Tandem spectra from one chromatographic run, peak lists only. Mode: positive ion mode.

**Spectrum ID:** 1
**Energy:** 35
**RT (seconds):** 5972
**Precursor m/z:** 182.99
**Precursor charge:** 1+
{182.45, 100%}
END

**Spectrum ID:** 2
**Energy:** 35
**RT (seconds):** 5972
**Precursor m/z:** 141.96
{141.58, 100%}
{129.08, 1%}
END

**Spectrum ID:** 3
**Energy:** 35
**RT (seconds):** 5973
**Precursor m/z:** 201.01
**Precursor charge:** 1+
{182.94, 95%}
{153.07, 100%}
{113.88, 41%}
END

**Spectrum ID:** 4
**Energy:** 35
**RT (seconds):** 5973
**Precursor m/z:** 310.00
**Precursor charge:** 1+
{298.99, 15%}
{298.00, 54%}
{292.75, 53%}
{291.69, 100%}
{288.96, 19%}
{285.22, 3%}
{280.30, 10%}
{267.89, 9%}
{264.71, 15%}
{263.77, 4%}
END

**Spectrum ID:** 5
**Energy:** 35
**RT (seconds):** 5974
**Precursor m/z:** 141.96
{141.58, 100%}
END

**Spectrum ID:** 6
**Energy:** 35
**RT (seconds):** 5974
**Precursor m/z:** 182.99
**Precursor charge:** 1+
{182.44, 100%}
END

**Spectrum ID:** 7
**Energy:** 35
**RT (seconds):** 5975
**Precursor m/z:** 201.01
{197.96, 45%}
{196.14, 44%}
{160.80, 100%}
END

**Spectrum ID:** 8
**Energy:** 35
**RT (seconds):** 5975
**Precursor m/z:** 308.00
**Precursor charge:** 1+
{295.95, 17%}
{289.86, 100%}
{289.24, 46%}
{270.06, 13%}
{266.29, 24%}
{261.27, 20%}
{204.77, 5%}
END

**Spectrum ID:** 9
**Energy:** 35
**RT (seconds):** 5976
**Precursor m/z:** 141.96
{141.62, 100%}
END

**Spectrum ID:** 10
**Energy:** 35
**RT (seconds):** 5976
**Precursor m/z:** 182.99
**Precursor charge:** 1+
{182.46, 100%}
END

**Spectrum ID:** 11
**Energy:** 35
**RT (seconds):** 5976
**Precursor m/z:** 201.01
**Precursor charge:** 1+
{182.84, 100%}
END

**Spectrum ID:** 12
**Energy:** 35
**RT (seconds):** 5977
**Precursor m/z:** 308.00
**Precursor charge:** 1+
{299.29, 35%}
{292.75, 12%}
{290.68, 100%}
{284.31, 6%}
{282.30, 13%}
{278.25, 4%}
{249.73, 11%}
{234.85, 18%}
END

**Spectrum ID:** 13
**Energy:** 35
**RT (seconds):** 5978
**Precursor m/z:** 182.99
{182.42, 100%}
END

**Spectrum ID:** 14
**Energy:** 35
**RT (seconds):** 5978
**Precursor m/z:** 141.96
{141.57, 100%}
END

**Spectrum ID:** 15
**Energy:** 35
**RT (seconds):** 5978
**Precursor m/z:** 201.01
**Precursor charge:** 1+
{198.02, 50%}
{182.78, 47%}
{177.87, 100%}
END

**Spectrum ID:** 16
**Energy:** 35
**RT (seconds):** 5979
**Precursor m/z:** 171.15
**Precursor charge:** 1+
{162.88, 100%}
END

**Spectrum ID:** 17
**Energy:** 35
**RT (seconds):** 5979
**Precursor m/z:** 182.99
{164.90, 100%}
END

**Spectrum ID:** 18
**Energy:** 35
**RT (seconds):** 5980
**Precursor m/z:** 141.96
{141.52, 100%}
END

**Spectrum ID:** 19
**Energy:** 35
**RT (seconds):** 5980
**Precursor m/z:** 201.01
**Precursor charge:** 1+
{200.45, 100%}
END

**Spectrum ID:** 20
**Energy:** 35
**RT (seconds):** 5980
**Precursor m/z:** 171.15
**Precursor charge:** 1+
{171.51, 3%}
{170.65, 100%}
END

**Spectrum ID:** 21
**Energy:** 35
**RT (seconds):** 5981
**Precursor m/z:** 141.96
{141.63, 100%}
END

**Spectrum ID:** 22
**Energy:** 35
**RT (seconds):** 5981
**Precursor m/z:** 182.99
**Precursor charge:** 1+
{182.45, 100%}
END

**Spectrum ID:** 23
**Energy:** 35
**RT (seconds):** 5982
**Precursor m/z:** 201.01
{198.23, 100%}
{159.93, 52%}
END

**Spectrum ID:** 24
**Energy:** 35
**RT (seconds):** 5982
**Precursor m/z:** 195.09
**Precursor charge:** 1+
{194.57, 100%}
END

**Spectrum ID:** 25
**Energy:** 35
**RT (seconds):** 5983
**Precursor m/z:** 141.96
{141.60, 100%}
END

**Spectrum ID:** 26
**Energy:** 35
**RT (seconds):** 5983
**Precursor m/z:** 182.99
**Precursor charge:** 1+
{140.85, 100%}
END

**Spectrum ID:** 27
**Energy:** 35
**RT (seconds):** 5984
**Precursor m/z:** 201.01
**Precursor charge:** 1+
{184.96, 18%}
{182.12, 100%}
END

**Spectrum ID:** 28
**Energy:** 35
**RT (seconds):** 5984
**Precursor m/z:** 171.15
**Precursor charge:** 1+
{171.49, 100%}
{168.89, 1%}
{148.06, 1%}
END

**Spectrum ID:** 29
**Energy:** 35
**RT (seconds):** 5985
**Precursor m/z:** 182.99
{182.45, 100%}
END

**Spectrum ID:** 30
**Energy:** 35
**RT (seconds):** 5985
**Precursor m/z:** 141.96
{141.59, 100%}
END

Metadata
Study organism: Solanum lycopersicum
MS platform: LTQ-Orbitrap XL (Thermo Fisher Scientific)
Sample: dev stage: stage 3 fruit; organism: Solanum lycopersicum; cultivar: Micro-Tom
Study: Comparison of tomato fruit metabolites among fruit maturation
